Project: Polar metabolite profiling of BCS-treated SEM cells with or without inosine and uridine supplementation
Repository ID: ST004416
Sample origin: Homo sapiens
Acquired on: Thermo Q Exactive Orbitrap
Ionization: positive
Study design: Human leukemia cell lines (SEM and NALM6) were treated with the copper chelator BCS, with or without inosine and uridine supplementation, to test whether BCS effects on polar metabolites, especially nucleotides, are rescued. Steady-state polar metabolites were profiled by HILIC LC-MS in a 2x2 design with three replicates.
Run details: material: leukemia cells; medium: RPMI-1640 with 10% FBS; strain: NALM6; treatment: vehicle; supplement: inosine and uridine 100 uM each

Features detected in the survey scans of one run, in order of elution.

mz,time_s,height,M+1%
712.065,456,5.5e5,-
607.059,456,4.2e5,-
662.059,456,3.9e5,-
309.129,456,3.4e5,-
79.450,456,2.4e5,-
216.086,456,2.3e5,-
503.050,457,9.4e5,-
72.055,457,5.2e5,-
375.091,457,4.6e5,-
275.087,457,4.2e5,-
136.112,457,3.9e5,-
202.035,457,3.8e5,-
143.034,457,3.3e5,-
551.062,457,3.1e5,-
71.072,457,3.0e5,-
550.063,457,2.9e5,-
371.041,457,2.4e5,-
213.087,457,2.1e5,-
133.062,459,7.6e5,-
660.062,459,6.3e5,-
166.062,459,6.2e5,-
181.037,459,4.9e5,-
291.068,459,4.7e5,-
358.071,459,4.6e5,-
336.325,459,4.5e5,-
236.076,459,4.3e5,-
553.059,459,4.1e5,-
405.208,459,3.8e5,-
227.183,459,3.4e5,-
242.066,459,3.4e5,-
452.044,459,3.0e5,-
203.055,459,2.9e5,-
230.046,459,2.7e5,-
603.066,459,2.5e5,-
415.008,459,2.3e5,-
79.672,459,1.9e5,-
296.097,460,9.6e5,-
190.034,460,9.2e5,-
167.045,460,8.9e5,-
215.066,460,8.7e5,-
156.029,460,8.6e5,-
707.074,460,8.4e5,-
393.102,460,8.0e5,-
552.058,460,6.5e5,-
256.104,460,6.5e5,-
495.062,460,6.1e5,-
293.085,460,5.6e5,-
208.081,460,4.9e5,-
605.063,460,4.9e5,-
258.075,460,4.8e5,-
409.076,460,4.6e5,-
431.146,460,4.4e5,-
132.097,460,4.4e5,-
144.029,460,4.3e5,-
147.029,460,4.1e5,-
178.123,460,4.0e5,-
285.057,460,3.7e5,-
279.071,460,3.6e5,-
141.018,460,3.6e5,-
184.081,460,3.5e5,-
204.043,460,3.4e5,-
310.111,460,3.2e5,-
134.072,460,3.1e5,-
275.075,460,3.0e5,-
215.055,460,2.7e5,-
428.139,460,2.6e5,-
119.085,460,2.5e5,-
152.056,460,2.5e5,-
312.092,460,2.4e5,-
218.066,460,2.3e5,-
532.384,460,2.2e5,-
172.061,460,2.2e5,-
221.113,460,1.9e5,-
225.048,461,9.7e5,-
132.026,461,8.8e5,-
283.049,461,8.5e5,-
414.123,461,8.2e5,-
225.071,461,7.3e5,-
323.094,461,7.1e5,-
128.034,461,6.4e5,-
276.071,461,5.5e5,-
721.053,461,5.3e5,-
243.049,461,5.1e5,-
363.085,461,4.7e5,-
166.071,461,4.6e5,-
199.060,461,4.0e5,-
142.050,461,3.7e5,-
214.071,461,3.6e5,-
609.056,461,3.5e5,-
352.123,461,3.3e5,-
196.064,461,3.1e5,-
124.073,461,2.9e5,-
373.054,461,2.9e5,-
277.102,461,2.7e5,-
318.078,461,2.6e5,-
79.228,461,2.3e5,-
204.050,461,2.3e5,-
217.071,461,2.2e5,-
150.027,461,2.2e5,-
258.225,462,9.5e5,-
132.118,462,8.6e5,-
78.067,462,8.2e5,-
450.047,462,8.2e5,-
149.044,462,6.7e5,-
395.046,462,6.3e5,-
482.094,462,5.0e5,-
239.139,462,4.6e5,-
129.018,462,4.6e5,-
122.085,462,4.2e5,-
173.044,462,4.1e5,-
368.118,462,4.1e5,-
132.108,462,4.1e5,-
382.133,462,3.6e5,-
231.048,462,3.2e5,-
301.053,462,3.1e5,-
211.169,462,3.0e5,-
663.452,462,2.9e5,-
135.080,462,2.9e5,-
286.113,462,2.9e5,-
90.032,462,2.8e5,-
114.091,462,2.1e5,-
240.107,462,2.0e5,-
90.078,462,1.8e5,-
278.086,463,8.4e5,-
214.091,463,7.6e5,-
214.032,463,7.5e5,-
658.065,463,5.6e5,-
293.097,463,5.6e5,-
299.107,463,4.8e5,-
554.056,463,4.8e5,-
276.195,463,4.4e5,-
164.092,463,4.4e5,-
285.094,463,3.6e5,-
335.037,463,3.6e5,-
130.069,463,3.4e5,-
288.055,463,3.3e5,-
79.229,463,3.2e5,-
262.092,463,2.9e5,-
97.028,463,2.7e5,-
718.056,463,2.6e5,-
338.085,463,2.3e5,-
221.003,463,2.3e5,-
354.336,463,2.3e5,-
704.577,463,1.7e5,-
95.060,463,1.6e5,-
297.092,464,6.0e5,-
146.165,464,5.2e5,-
251.124,464,5.2e5,-
133.062,464,4.7e5,-
111.008,464,4.2e5,-
505.047,464,3.4e5,-
234.077,464,3.2e5,-
230.079,464,3.0e5,-
321.079,464,2.9e5,-
233.065,464,2.8e5,-
189.196,464,2.5e5,-
257.993,464,2.5e5,-
427.388,464,2.4e5,-
103.039,464,2.4e5,-
426.123,464,2.2e5,-
245.193,464,2.2e5,-
368.099,464,2.2e5,-
190.071,465,5.2e5,-
179.055,465,4.7e5,-
294.082,465,4.3e5,-
337.093,465,4.0e5,-
131.081,465,2.8e5,-
345.056,465,2.8e5,-
139.050,465,2.8e5,-
405.099,465,2.6e5,-
91.052,465,2.5e5,-
219.057,465,2.1e5,-
772.618,465,1.7e5,-
280.102,467,7.1e5,-
248.035,467,4.6e5,-
72.081,467,4.5e5,-
270.148,467,4.2e5,-
90.058,467,3.2e5,-
73.790,467,2.6e5,-
147.091,467,2.2e5,-
722.507,467,2.0e5,-
814.630,467,1.5e5,-
268.102,468,6.7e5,-
158.154,468,5.0e5,-
188.176,468,3.5e5,-
744.588,468,2.8e5,-
194.085,468,2.8e5,-
233.113,468,2.4e5,-
201.037,468,2.1e5,-
102.091,468,1.9e5,-
128.143,468,1.6e5,-
90.057,469,5.5e5,-
245.076,469,2.7e5,-
189.087,469,2.5e5,-
323.108,469,1.9e5,-
300.201,469,1.8e5,-
431.079,469,1.5e5,-
228.110,470,4.2e5,-
457.303,470,3.9e5,-
132.102,470,3.1e5,-
304.161,470,2.4e5,-
281.139,470,1.8e5,-
146.081,470,1.6e5,-
735.571,470,1.4e5,-
154.100,471,5.8e5,-
123.988,471,3.8e5,-
102.128,471,3.7e5,-
270.102,471,2.3e5,-
86.096,471,2.2e5,-
129.139,471,1.3e5,-
258.219,472,3.8e5,-
143.995,472,1.4e5,-
286.150,472,1.4e5,-
150.112,472,1.3e5,-
314.146,472,1.1e5,-
419.081,474,4.8e5,-
329.005,474,1.7e5,-
526.431,474,1.5e5,-
73.901,474,1.1e5,-
686.096,475,4.8e5,-
73.790,475,4.8e5,-
542.068,475,4.8e5,-
463.088,475,3.7e5,-
412.389,475,1.9e5,-
190.050,475,1.9e5,-
394.352,475,1.8e5,-
445.382,475,1.7e5,-
410.373,475,1.5e5,-
91.054,475,1.3e5,-
277.199,475,1.1e5,-
290.268,475,1.0e5,-
123.040,476,2.4e5,-
518.257,476,1.5e5,-
667.123,476,1.3e5,-
186.076,476,1.3e5,-
461.358,477,8.2e5,34
234.060,477,4.7e5,-
327.008,477,2.2e5,-
428.036,477,2.1e5,-
570.456,477,1.2e5,-
650.467,477,9.0e4,-
169.058,478,5.1e5,-
524.058,478,1.5e5,-
199.144,478,1.4e5,-
428.384,478,1.3e5,-
384.295,478,1.2e5,-
164.128,478,7.4e4,-
243.050,479,3.6e5,-
582.989,479,3.0e5,-
251.185,479,2.4e5,-
438.378,479,2.0e5,-
130.092,479,1.8e5,-
169.986,479,1.8e5,-
256.175,479,1.7e5,-
200.165,479,1.6e5,-
263.002,479,1.4e5,-
284.133,479,1.3e5,-
71.939,479,1.1e5,-
298.039,480,3.2e5,-
130.060,480,2.8e5,-
123.100,480,2.4e5,-
130.039,480,2.3e5,-
789.129,480,2.2e5,-
225.039,480,1.9e5,-
151.096,480,1.5e5,-
283.078,480,1.4e5,-
147.056,480,1.4e5,-
295.211,480,1.4e5,-
425.286,480,1.3e5,-
328.109,480,1.2e5,-
229.118,480,1.2e5,-
254.107,480,1.0e5,-
147.123,482,8.2e5,-
147.068,482,5.5e5,-
147.027,482,4.8e5,-
442.036,482,2.7e5,-
130.034,482,1.8e5,-
164.143,482,1.7e5,-
506.257,482,1.4e5,-
347.096,482,1.1e5,-
400.305,482,1.1e5,-
507.126,483,3.1e5,-
626.977,483,3.0e5,-
178.159,483,2.3e5,-
382.097,483,1.2e5,-
172.152,484,2.8e5,-
576.410,484,2.7e5,-
190.119,484,2.2e5,-
200.068,484,1.7e5,-
235.041,484,1.5e5,-
395.995,484,1.5e5,-
413.021,484,1.2e5,-
523.048,485,7.8e5,-
126.026,485,7.1e5,-
126.017,485,6.4e5,-
470.077,485,4.3e5,-
185.056,485,3.8e5,-
143.056,485,2.9e5,-
252.040,485,2.8e5,-
648.061,485,2.5e5,-
308.097,485,2.0e5,-
480.115,485,1.6e5,-
170.096,485,1.6e5,-
75.031,485,1.3e5,-
539.021,485,1.3e5,-
387.052,485,1.3e5,-
220.081,486,7.3e5,-
473.119,486,2.9e5,-
85.052,486,2.8e5,-
121.069,486,2.4e5,-
111.026,486,1.8e5,-
460.074,486,1.7e5,-
78.067,486,1.2e5,-
400.144,486,1.1e5,-
376.051,487,9.4e5,-
127.021,487,8.5e5,-
143.048,487,6.9e5,-
253.032,487,6.0e5,-
751.093,487,5.1e5,-
775.071,487,5.0e5,-
365.071,487,4.8e5,-
127.019,487,4.4e5,-
273.018,487,3.6e5,-
387.035,487,3.6e5,-
248.076,487,3.2e5,-
552.083,487,2.7e5,-
628.076,487,2.3e5,-
294.044,487,2.3e5,-
149.083,487,2.2e5,-
234.097,487,1.9e5,-
419.110,487,1.8e5,-
279.070,487,1.7e5,-
192.098,487,1.5e5,-
380.118,487,1.4e5,-
258.072,487,1.3e5,-
201.050,487,1.3e5,-
172.141,487,1.2e5,-
139.081,487,1.1e5,-
398.032,488,7.2e5,-
774.077,488,3.4e5,-
503.061,488,3.4e5,-
305.049,488,2.4e5,-
238.092,488,2.3e5,-
409.089,488,2.2e5,-
277.102,488,2.1e5,-
449.050,488,2.0e5,-
236.076,488,1.7e5,-
312.092,488,1.7e5,-
521.994,488,1.6e5,-
279.090,488,1.3e5,-
130.037,488,1.2e5,-
189.051,488,1.1e5,-
147.072,490,8.9e5,-
126.017,490,6.5e5,-
666.132,490,5.5e5,-
450.104,490,4.8e5,-
218.066,490,3.2e5,-
274.092,490,2.4e5,-
235.634,490,2.3e5,-
388.033,490,2.1e5,-
337.074,490,1.8e5,-
420.318,490,1.4e5,-
293.097,491,8.2e5,-
301.114,491,6.4e5,-
143.048,491,5.8e5,-
322.076,491,4.0e5,-
161.056,491,3.3e5,-
627.080,491,2.5e5,-
259.092,491,1.9e5,-
249.060,491,1.8e5,-
325.112,491,1.7e5,-
449.107,491,1.7e5,-
159.113,491,1.6e5,-
171.040,491,1.5e5,-
80.964,491,1.4e5,-
126.061,491,1.2e5,-
537.042,492,6.5e5,25
360.149,492,6.1e5,-
146.980,492,5.7e5,-
165.087,492,4.7e5,-
193.054,492,4.2e5,-
173.056,492,4.1e5,-
111.008,492,4.1e5,-
217.082,492,4.1e5,-
179.044,492,4.0e5,-
393.082,492,2.9e5,-
335.091,492,2.9e5,-
540.045,492,2.6e5,-
333.569,492,2.1e5,-
260.076,492,2.0e5,-
861.112,492,2.0e5,-
365.082,492,1.8e5,-
301.053,492,1.6e5,-
518.061,492,1.4e5,-
145.049,492,1.3e5,-
361.171,492,1.2e5,-
158.045,492,1.1e5,-
365.105,493,8.2e5,-
215.066,493,5.5e5,-
351.055,493,3.1e5,-
